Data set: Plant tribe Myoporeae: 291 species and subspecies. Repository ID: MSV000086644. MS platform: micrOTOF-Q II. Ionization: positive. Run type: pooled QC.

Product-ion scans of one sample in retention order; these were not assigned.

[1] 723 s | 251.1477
# m/z	rel. int.
79.055	0.17
81.070	0.23
83.049	1.00
91.053	0.14
93.071	0.24
107.087	0.41
111.046	0.20
121.103	0.17
131.084	0.13
149.097	0.24

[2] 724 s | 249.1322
# m/z	rel. int.
79.053	0.14
81.070	0.11
83.049	1.00
91.054	0.11
93.071	0.16
105.070	0.10
107.087	0.11
111.044	0.20
119.085	0.13
149.095	0.11

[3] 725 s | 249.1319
# m/z	rel. int.
67.054	0.09
79.054	0.09
83.049	1.00
91.054	0.08
93.071	0.10
107.086	0.08
111.044	0.17
119.085	0.15
147.080	0.08
149.096	0.09

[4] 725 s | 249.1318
# m/z	rel. int.
67.053	0.07
83.049	1.00
91.055	0.07
93.070	0.10
105.069	0.08
107.085	0.07
111.043	0.22
119.085	0.14
147.079	0.08
149.094	0.08

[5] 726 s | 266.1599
# m/z	rel. int.
83.049	1.00
93.071	0.08
95.050	0.06
105.072	0.09
111.044	0.22
119.085	0.08
147.080	0.17
149.095	0.10
151.073	0.05
175.074	0.05

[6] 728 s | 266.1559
# m/z	rel. int.
83.049	1.00
93.069	0.15
105.068	0.09
111.043	0.19
119.085	0.15
121.064	0.06
147.079	0.19
149.094	0.11
151.071	0.09
193.085	0.09

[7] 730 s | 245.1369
# m/z	rel. int.
93.071	0.38
95.087	0.42
105.071	0.49
107.085	0.48
131.085	0.54
143.084	0.52
145.101	0.63
157.101	1.00
159.117	0.42
199.146	0.65

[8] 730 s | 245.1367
# m/z	rel. int.
91.055	0.31
95.085	0.35
105.069	0.38
107.085	0.34
131.085	0.45
143.084	0.49
145.100	0.56
157.100	1.00
159.117	0.46
199.147	0.57

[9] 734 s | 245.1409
# m/z	rel. int.
91.055	0.45
95.086	0.55
105.071	0.35
107.085	0.36
131.086	0.38
143.085	0.61
145.101	0.77
157.101	1.00
159.116	0.47
199.148	0.57

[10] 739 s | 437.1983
# m/z	rel. int.
69.067	0.10
95.088	0.14
135.115	0.14
187.146	0.13
251.179	0.15
269.190	0.14
297.186	0.48
315.195	1.00
316.194	0.19
333.200	0.27

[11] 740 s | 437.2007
# m/z	rel. int.
95.085	0.25
107.082	0.16
133.100	0.16
135.115	0.22
269.186	0.31
287.200	0.13
297.184	0.53
315.191	1.00
316.198	0.19
333.204	0.23

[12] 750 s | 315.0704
# m/z	rel. int.
109.112	0.06
189.170	0.06
229.063	0.05
285.045	0.05
299.056	0.06
300.063	1.00
300.185	0.06
301.068	0.13

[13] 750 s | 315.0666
# m/z	rel. int.
105.080	0.07
241.058	0.05
257.041	0.06
272.076	0.07
299.060	0.05
300.065	1.00
301.069	0.24

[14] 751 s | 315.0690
# m/z	rel. int.
272.072	0.07
285.071	0.05
300.063	1.00
301.062	0.11

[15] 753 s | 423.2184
# m/z	rel. int.
107.087	0.26
121.100	0.31
123.114	0.35
159.118	0.22
173.130	0.25
199.149	0.28
255.211	0.51
283.205	0.22
301.218	1.00
302.220	0.18

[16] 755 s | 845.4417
# m/z	rel. int.
163.043	0.05
301.215	0.29
302.216	0.06
319.233	0.07
405.225	0.41
406.241	0.09
423.235	1.00
424.243	0.15
425.238	0.05
724.840	0.04

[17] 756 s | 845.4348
# m/z	rel. int.
107.098	0.04
180.174	0.05
301.216	0.30
302.211	0.06
405.226	0.44
406.230	0.14
423.238	1.00
423.465	0.06
424.238	0.27
425.229	0.10

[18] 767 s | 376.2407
# m/z	rel. int.
79.050	0.24
133.099	0.16
143.080	0.18
209.129	0.36
218.125	0.20
259.189	0.26
292.211	0.41
293.190	1.00
302.182	0.29
303.196	0.17

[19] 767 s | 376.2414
# m/z	rel. int.
93.075	0.18
209.124	0.36
255.223	0.18
275.176	0.25
292.199	0.54
293.185	0.52
294.184	0.25
302.185	1.00
303.192	0.34
358.261	0.17

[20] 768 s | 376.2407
# m/z	rel. int.
107.081	0.09
209.128	0.46
218.133	0.12
275.173	0.11
292.198	0.67
293.187	0.68
294.191	0.07
302.184	1.00
303.190	0.16
358.247	0.12

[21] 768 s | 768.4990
# m/z	rel. int.
376.258	1.00
376.387	0.04
377.262	0.21
393.287	0.73
394.283	0.27
394.400	0.06
395.281	0.07
524.596	0.05

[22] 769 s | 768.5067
# m/z	rel. int.
376.258	1.00
377.262	0.24
378.269	0.03
393.289	0.64
394.291	0.20
395.282	0.03
509.448	0.03
518.737	0.02

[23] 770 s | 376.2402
# m/z	rel. int.
209.131	0.36
210.117	0.07
218.128	0.14
275.174	0.18
292.203	0.73
293.189	0.75
294.192	0.11
302.188	1.00
303.191	0.27
358.250	0.21

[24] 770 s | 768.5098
# m/z	rel. int.
376.260	1.00
377.267	0.24
378.286	0.03
393.284	0.70
394.287	0.19
395.303	0.04

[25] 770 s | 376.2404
# m/z	rel. int.
209.128	0.31
210.120	0.05
218.127	0.12
275.174	0.10
292.201	0.65
293.186	0.61
294.189	0.11
302.186	1.00
303.188	0.18
358.253	0.19

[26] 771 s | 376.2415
# m/z	rel. int.
209.128	0.37
210.132	0.08
218.129	0.09
275.176	0.09
292.202	0.65
293.187	0.68
294.192	0.11
302.185	1.00
303.188	0.21
358.247	0.16

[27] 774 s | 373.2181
# m/z	rel. int.
145.094	0.15
147.114	0.21
209.128	0.14
213.162	0.15
218.128	0.19
275.181	0.15
292.199	0.91
293.184	1.00
302.188	0.98
358.245	0.24

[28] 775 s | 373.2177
# m/z	rel. int.
95.082	0.17
105.070	0.18
161.133	0.21
173.136	0.19
209.144	0.21
219.109	0.17
292.203	0.77
293.184	0.67
302.187	1.00
358.302	0.23

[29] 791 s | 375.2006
# m/z	rel. int.
83.048	0.69
95.048	1.00
191.141	0.22
201.126	0.58
209.134	0.19
270.253	0.19
293.173	0.47
293.246	0.19
302.183	0.43
315.192	0.33

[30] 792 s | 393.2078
# m/z	rel. int.
95.048	0.19
113.093	0.10
175.151	0.17
191.140	0.22
201.130	0.20
219.141	0.26
251.165	0.11
297.168	0.25
376.259	1.00
377.256	0.25

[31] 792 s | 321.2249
# m/z	rel. int.
69.069	0.50
81.070	0.87
93.070	0.62
95.086	1.00
105.071	0.49
107.086	0.72
109.100	0.78
119.086	0.59
123.116	0.61
133.101	0.50

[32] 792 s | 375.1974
# m/z	rel. int.
67.053	0.19
83.050	0.43
95.048	1.00
96.053	0.10
113.096	0.18
175.144	0.15
191.143	0.19
201.130	0.44
302.184	0.10
315.195	0.33

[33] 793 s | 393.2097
# m/z	rel. int.
95.048	0.45
133.101	0.28
175.147	0.37
191.144	0.70
201.127	0.64
219.138	0.78
255.156	0.21
297.172	0.62
298.172	0.30
376.260	1.00

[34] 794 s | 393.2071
# m/z	rel. int.
95.050	0.55
119.084	0.41
133.100	0.45
175.149	0.40
191.142	0.93
201.128	0.65
219.139	1.00
297.175	0.46
376.260	0.91
377.260	0.27

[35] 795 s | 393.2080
# m/z	rel. int.
95.049	0.69
133.099	0.51
175.148	0.30
191.144	1.00
201.127	0.91
219.138	0.95
297.168	0.88
315.193	0.27
376.262	0.91
377.260	0.28

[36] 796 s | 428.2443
# m/z	rel. int.
95.050	0.74
113.097	0.76
175.147	0.46
191.143	0.76
201.127	1.00
219.139	0.70
297.176	0.68
315.195	0.45
333.206	0.34
375.218	0.42

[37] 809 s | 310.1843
# m/z	rel. int.
81.070	0.92
95.087	0.46
107.084	0.46
109.101	0.89
133.102	0.58
135.117	0.60
173.094	0.49
177.089	0.58
215.143	1.00
233.152	0.79

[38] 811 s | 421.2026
# m/z	rel. int.
95.087	0.25
121.101	0.18
133.098	0.32
147.116	0.25
197.130	0.21
253.196	0.31
299.201	1.00
300.204	0.18
317.213	0.48
318.214	0.23

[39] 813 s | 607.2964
# m/z	rel. int.
255.136	1.00
256.139	0.12
315.157	0.41
316.162	0.06
383.134	0.04

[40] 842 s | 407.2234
# m/z	rel. int.
81.069	1.00
95.086	0.53
107.087	0.33
109.066	0.52
121.102	0.30
133.101	0.25
135.116	0.30
137.096	0.35
161.132	0.30
303.229	0.29

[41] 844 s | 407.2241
# m/z	rel. int.
81.070	1.00
95.086	0.64
107.086	0.46
109.065	0.61
121.101	0.34
133.100	0.35
135.117	0.31
137.096	0.44
147.116	0.31
303.232	0.31

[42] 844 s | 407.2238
# m/z	rel. int.
81.069	1.00
95.086	0.60
107.085	0.42
109.065	0.56
109.100	0.30
121.101	0.29
133.101	0.30
137.095	0.42
161.132	0.32
303.231	0.29

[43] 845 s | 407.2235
# m/z	rel. int.
81.070	1.00
95.086	0.65
107.085	0.53
109.064	0.66
121.101	0.30
133.101	0.34
135.116	0.33
137.096	0.40
161.132	0.32
303.231	0.37

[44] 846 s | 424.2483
# m/z	rel. int.
81.069	0.94
95.087	0.56
107.084	0.67
109.065	0.65
133.098	0.36
137.093	0.49
179.143	0.52
267.207	0.40
285.224	0.35
303.230	1.00

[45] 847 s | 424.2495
# m/z	rel. int.
81.070	0.62
95.086	0.60
107.088	0.41
109.063	0.44
135.114	0.44
161.129	0.39
201.164	0.46
267.209	0.58
285.221	0.57
303.231	1.00

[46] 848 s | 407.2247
# m/z	rel. int.
81.070	1.00
95.086	0.62
107.086	0.46
109.065	0.57
109.101	0.32
121.101	0.33
133.101	0.32
135.116	0.30
137.095	0.41
161.132	0.32

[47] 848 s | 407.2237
# m/z	rel. int.
81.070	1.00
95.086	0.63
107.085	0.50
109.065	0.65
121.100	0.33
133.101	0.31
135.117	0.34
137.095	0.36
161.132	0.36
303.231	0.35

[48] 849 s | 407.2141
# m/z	rel. int.
81.070	1.00
95.086	0.66
107.086	0.41
109.065	0.58
109.100	0.31
121.100	0.33
133.101	0.32
137.096	0.44
201.163	0.30
303.231	0.34

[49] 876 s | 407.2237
# m/z	rel. int.
81.070	1.00
95.084	0.69
107.084	0.39
109.065	0.75
109.100	0.48
121.100	0.43
133.102	0.44
135.117	0.52
175.145	0.40
303.233	0.39

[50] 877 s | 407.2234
# m/z	rel. int.
81.069	1.00
95.086	0.85
107.085	0.70
109.064	0.62
119.085	0.44
123.115	0.44
133.100	0.42
135.117	0.46
147.116	0.49
303.232	0.40

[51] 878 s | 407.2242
# m/z	rel. int.
81.070	1.00
95.085	0.66
107.086	0.51
109.065	0.58
121.099	0.48
123.117	0.39
135.118	0.36
137.094	0.43
145.101	0.48
159.117	0.41

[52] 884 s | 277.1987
# m/z	rel. int.
69.072	0.14
79.054	0.66
81.069	0.21
91.053	0.13
93.070	1.00
95.083	0.16
107.085	0.49
109.100	0.13
121.099	0.43
135.117	0.24

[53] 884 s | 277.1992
# m/z	rel. int.
67.053	0.34
69.070	0.19
79.054	0.77
81.069	0.27
91.053	0.35
93.071	1.00
95.084	0.20
107.086	0.44
121.101	0.28
135.114	0.35

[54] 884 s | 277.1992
# m/z	rel. int.
67.054	0.21
69.070	0.11
79.054	0.62
81.069	0.20
91.055	0.23
93.070	1.00
95.086	0.18
107.085	0.37
121.099	0.28
135.117	0.26

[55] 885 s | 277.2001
# m/z	rel. int.
67.054	0.16
79.054	0.57
81.069	0.34
91.054	0.21
93.070	1.00
95.085	0.20
105.069	0.14
107.084	0.36
121.103	0.26
135.116	0.22

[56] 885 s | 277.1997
# m/z	rel. int.
67.054	0.22
79.054	0.56
81.070	0.20
91.054	0.37
93.070	1.00
105.068	0.20
107.085	0.41
109.098	0.20
121.100	0.26
135.118	0.24

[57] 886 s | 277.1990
# m/z	rel. int.
69.068	0.16
79.054	0.61
81.070	0.24
91.055	0.19
93.070	1.00
95.085	0.29
105.072	0.16
107.085	0.39
121.101	0.24
135.115	0.20

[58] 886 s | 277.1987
# m/z	rel. int.
77.039	0.12
79.053	0.70
81.071	0.13
91.056	0.19
93.070	1.00
95.086	0.20
105.072	0.13
107.085	0.31
121.101	0.29
135.116	0.32

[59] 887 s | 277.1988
# m/z	rel. int.
67.054	0.26
77.038	0.23
79.054	0.64
81.071	0.26
91.053	0.27
93.071	1.00
95.086	0.19
107.086	0.32
121.101	0.41
135.118	0.28

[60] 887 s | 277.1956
# m/z	rel. int.
67.056	0.15
69.071	0.11
79.054	0.50
81.069	0.17
91.054	0.28
93.070	1.00
107.085	0.55
119.082	0.12
121.100	0.34
135.118	0.16

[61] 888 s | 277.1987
# m/z	rel. int.
67.055	0.18
77.039	0.19
79.054	0.69
91.054	0.36
93.070	1.00
95.085	0.32
105.071	0.15
107.085	0.53
121.104	0.33
135.118	0.25

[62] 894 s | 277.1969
# m/z	rel. int.
67.054	0.15
77.037	0.15
79.054	0.42
81.069	0.36
91.054	0.18
93.069	1.00
95.084	0.18
107.087	0.31
121.101	0.22
135.114	0.34

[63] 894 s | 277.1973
# m/z	rel. int.
67.054	0.31
77.037	0.16
79.055	0.56
81.071	0.21
91.055	0.20
93.070	1.00
95.086	0.29
107.085	0.53
121.103	0.35
135.120	0.20

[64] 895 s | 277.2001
# m/z	rel. int.
67.052	0.19
79.054	0.61
81.072	0.26
91.055	0.30
93.070	1.00
95.083	0.23
107.086	0.48
119.084	0.13
121.102	0.38
135.115	0.20

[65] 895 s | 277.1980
# m/z	rel. int.
67.055	0.23
77.037	0.17
79.053	0.63
81.071	0.20
91.054	0.30
93.070	1.00
95.086	0.20
107.086	0.39
121.101	0.37
135.117	0.17

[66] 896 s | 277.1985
# m/z	rel. int.
67.054	0.15
79.053	0.50
81.069	0.26
91.053	0.31
93.070	1.00
95.084	0.18
105.069	0.14
107.085	0.33
121.100	0.28
135.117	0.30

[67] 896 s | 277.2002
# m/z	rel. int.
67.054	0.20
69.070	0.19
79.055	0.57
81.069	0.37
91.054	0.28
93.070	1.00
95.087	0.33
107.085	0.48
121.102	0.32
135.117	0.36

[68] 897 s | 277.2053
# m/z	rel. int.
67.055	0.23
79.055	0.41
81.069	0.15
91.054	0.26
93.070	1.00
95.088	0.21
105.067	0.13
107.083	0.48
121.098	0.16
135.116	0.29

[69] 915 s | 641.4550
# m/z	rel. int.
121.103	0.07
147.115	0.10
149.134	0.07
161.133	0.07
257.226	0.70
258.232	0.14
275.236	0.06
285.221	0.15
303.231	1.00
304.237	0.21

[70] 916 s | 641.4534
# m/z	rel. int.
121.102	0.06
147.117	0.09
161.132	0.06
247.168	0.07
257.226	0.68
258.229	0.15
275.236	0.05
285.220	0.13
303.232	1.00
304.236	0.21

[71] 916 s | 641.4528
# m/z	rel. int.
147.117	0.09
159.116	0.05
161.132	0.06
201.164	0.06
247.169	0.06
257.226	0.71
258.229	0.13
285.224	0.11
303.231	1.00
304.237	0.20

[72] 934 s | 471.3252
# m/z	rel. int.
93.094	0.38
149.132	0.51
164.148	0.44
176.158	0.48
189.162	0.86
191.180	0.41
217.164	0.40
235.186	1.00
257.190	0.39
289.185	0.50

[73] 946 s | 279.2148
# m/z	rel. int.
67.054	1.00
69.072	0.15
79.055	0.15
81.070	0.92
93.072	0.09
95.085	0.73
96.085	0.10
107.087	0.08
109.101	0.24
123.115	0.19

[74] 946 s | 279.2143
# m/z	rel. int.
67.054	0.90
81.070	1.00
82.073	0.15
93.072	0.13
95.086	0.88
107.086	0.16
109.102	0.32
123.116	0.19
131.084	0.10
149.130	0.10

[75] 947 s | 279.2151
# m/z	rel. int.
67.054	0.69
69.070	0.09
79.055	0.20
81.069	1.00
93.068	0.07
95.085	0.94
107.085	0.09
109.100	0.25
121.104	0.07
123.113	0.08

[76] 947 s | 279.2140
# m/z	rel. int.
67.054	0.82
69.071	0.06
79.053	0.10
81.070	1.00
95.086	0.65
96.090	0.10
107.084	0.08
109.101	0.19
123.113	0.08
135.114	0.09

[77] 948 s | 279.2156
# m/z	rel. int.
67.054	0.68
79.053	0.09
81.070	1.00
82.072	0.09
83.085	0.10
93.072	0.15
95.086	0.95
107.082	0.16
109.100	0.33
121.097	0.09

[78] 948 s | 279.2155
# m/z	rel. int.
67.056	0.77
79.052	0.19
81.070	1.00
91.055	0.09
93.070	0.16
95.086	0.82
107.084	0.09
109.101	0.21
121.100	0.11
123.117	0.09

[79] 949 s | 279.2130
# m/z	rel. int.
67.054	0.83
68.058	0.08
79.057	0.14
81.070	1.00
95.087	0.67
107.087	0.09
109.103	0.17
121.102	0.08
123.115	0.08
145.102	0.11

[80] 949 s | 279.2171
# m/z	rel. int.
67.054	0.56
69.069	0.09
79.054	0.13
81.069	1.00
93.072	0.14
95.086	0.58
96.088	0.08
109.100	0.22
121.098	0.15
137.139	0.11

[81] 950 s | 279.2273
# m/z	rel. int.
65.037	0.10
67.054	1.00
81.070	0.94
82.074	0.14
83.085	0.14
95.086	0.81
107.087	0.14
109.097	0.20
121.103	0.10
123.115	0.10

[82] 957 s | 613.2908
# m/z	rel. int.
131.049	1.00
132.053	0.09
163.039	0.41
201.163	0.10
257.225	0.28
267.207	0.09
285.220	0.25
293.084	0.07
311.088	0.22
447.256	0.09

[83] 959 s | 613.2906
# m/z	rel. int.
131.049	1.00
135.046	0.13
161.130	0.11
163.039	0.54
201.165	0.16
257.224	0.50
258.229	0.13
285.225	0.53
286.223	0.19
311.091	0.35

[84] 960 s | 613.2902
# m/z	rel. int.
131.048	1.00
132.052	0.10
159.113	0.09
163.038	0.47
201.161	0.14
257.225	0.37
258.236	0.09
285.220	0.40
286.226	0.09
311.091	0.29

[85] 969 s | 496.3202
# m/z	rel. int.
104.106	0.85
105.111	0.07
158.915	0.06
184.074	1.00
185.073	0.09
318.205	0.06
461.376	0.05
478.320	0.08
479.370	0.06

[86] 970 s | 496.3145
# m/z	rel. int.
86.099	0.10
104.108	0.67
105.112	0.07
184.071	1.00
427.272	0.06
459.383	0.06
478.332	0.12
478.435	0.06

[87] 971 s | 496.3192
# m/z	rel. int.
86.095	0.09
104.105	0.53
106.120	0.05
184.073	1.00
253.203	0.05
261.172	0.05
284.153	0.06
313.268	0.05
478.369	0.05
479.336	0.05

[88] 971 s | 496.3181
# m/z	rel. int.
86.095	0.08
93.075	0.05
104.107	1.00
105.104	0.06
125.011	0.06
184.074	0.96
185.080	0.08
301.217	0.05
478.331	0.11

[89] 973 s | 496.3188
# m/z	rel. int.
86.097	0.05
104.108	0.53
105.111	0.04
179.105	0.04
184.073	1.00
258.110	0.07
478.316	0.08

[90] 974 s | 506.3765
# m/z	rel. int.
420.367	1.00

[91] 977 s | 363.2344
# m/z	rel. int.
81.070	1.00
95.086	0.61
107.084	0.40
109.065	0.49
109.100	0.32
119.086	0.37
121.100	0.29
123.116	0.33
135.117	0.29
145.103	0.32

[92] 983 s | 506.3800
# m/z	rel. int.
506.397	1.00

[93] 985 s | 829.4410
# m/z	rel. int.
151.140	0.05
267.209	0.05
268.218	0.05
285.224	0.11
301.217	0.07
302.237	0.05
303.230	1.00
304.233	0.15
491.231	0.08
492.219	0.06

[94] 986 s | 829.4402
# m/z	rel. int.
105.086	0.06
159.109	0.04
267.213	0.09
285.222	0.13
285.272	0.06
301.214	0.07
302.220	0.05
303.231	1.00
304.232	0.16
491.242	0.07

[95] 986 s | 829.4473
# m/z	rel. int.
81.070	0.05
107.084	0.07
225.154	0.04
267.210	0.10
285.223	0.11
301.220	0.11
303.233	1.00
304.239	0.17
405.215	0.06
491.237	0.05

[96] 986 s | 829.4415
# m/z	rel. int.
215.141	0.05
259.216	0.06
267.216	0.07
285.222	0.22
301.216	0.14
303.232	1.00
304.241	0.29
405.230	0.06
491.219	0.07
492.247	0.05

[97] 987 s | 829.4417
# m/z	rel. int.
227.179	0.05
267.211	0.07
285.226	0.13
301.215	0.16
302.220	0.06
303.232	1.00
304.232	0.30
405.226	0.11
491.223	0.08
509.251	0.05

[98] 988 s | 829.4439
# m/z	rel. int.
179.142	0.04
259.208	0.06
267.218	0.07
285.222	0.12
301.218	0.09
303.230	1.00
304.238	0.19
405.235	0.06
491.217	0.05
491.259	0.04

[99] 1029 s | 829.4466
# m/z	rel. int.
283.202	0.12
285.223	0.17
301.213	0.72
302.222	0.15
303.232	1.00
304.233	0.30
387.234	0.06
405.230	0.13
407.248	0.14
726.442	0.06

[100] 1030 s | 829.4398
# m/z	rel. int.
283.202	0.09
285.221	0.12
301.216	0.79
302.219	0.09
303.233	1.00
304.236	0.30
387.221	0.08
405.224	0.08
725.463	0.06
726.485	0.06
